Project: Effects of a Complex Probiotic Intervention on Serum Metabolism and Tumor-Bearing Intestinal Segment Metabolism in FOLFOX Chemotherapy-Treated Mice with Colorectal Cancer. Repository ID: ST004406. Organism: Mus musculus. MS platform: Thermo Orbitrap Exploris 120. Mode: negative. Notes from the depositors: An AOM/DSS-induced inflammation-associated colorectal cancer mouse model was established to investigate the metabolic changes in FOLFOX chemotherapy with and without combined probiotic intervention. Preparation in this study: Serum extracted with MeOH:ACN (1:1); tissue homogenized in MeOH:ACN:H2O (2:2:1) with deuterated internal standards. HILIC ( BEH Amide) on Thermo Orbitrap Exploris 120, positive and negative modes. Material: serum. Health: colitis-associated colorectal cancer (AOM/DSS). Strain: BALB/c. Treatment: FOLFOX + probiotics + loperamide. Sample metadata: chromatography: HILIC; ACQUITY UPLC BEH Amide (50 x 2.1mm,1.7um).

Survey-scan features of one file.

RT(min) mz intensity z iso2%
1.26 892.003 1.5e5 - -
1.26 1016.343 1.4e5 - -
1.26 947.336 1.4e5 - -
1.26 354.984 1.4e5 - -
1.26 781.006 1.3e5 - -
1.26 1049.682 1.3e5 - -
1.26 820.336 1.2e5 - -
1.26 840.330 1.2e5 - -
1.26 1018.338 1.2e5 - -
1.26 589.325 1.2e5 - -
1.26 657.332 1.1e5 - -
1.26 426.986 1.0e5 - -
1.26 872.338 9.7e4 - -
1.27 838.003 1.1e6 - -
1.27 836.006 7.5e5 - -
1.27 694.665 5.1e5 - -
1.27 171.007 4.5e5 - -
1.27 835.340 4.1e5 - -
1.27 693.333 3.3e5 1 -
1.27 872.007 3.2e5 - -
1.27 498.989 3.2e5 - -
1.27 872.676 3.1e5 - -
1.27 978.013 3.1e5 - -
1.27 783.669 3.1e5 - -
1.27 730.000 2.9e5 - -
1.27 801.336 2.4e5 - -
1.27 927.007 2.4e5 - -
1.27 516.657 2.3e5 - -
1.27 800.670 2.3e5 - -
1.27 125.946 2.2e5 - -
1.27 946.752 2.1e5 - -
1.27 782.337 2.0e5 - -
1.27 837.671 2.0e5 - -
1.27 517.322 1.9e5 - -
1.27 496.992 1.8e5 - -
1.27 301.981 1.7e5 - -
1.27 624.660 1.7e5 - -
1.27 730.665 1.6e5 - -
1.27 639.664 1.6e5 - -
1.27 553.324 1.6e5 - -
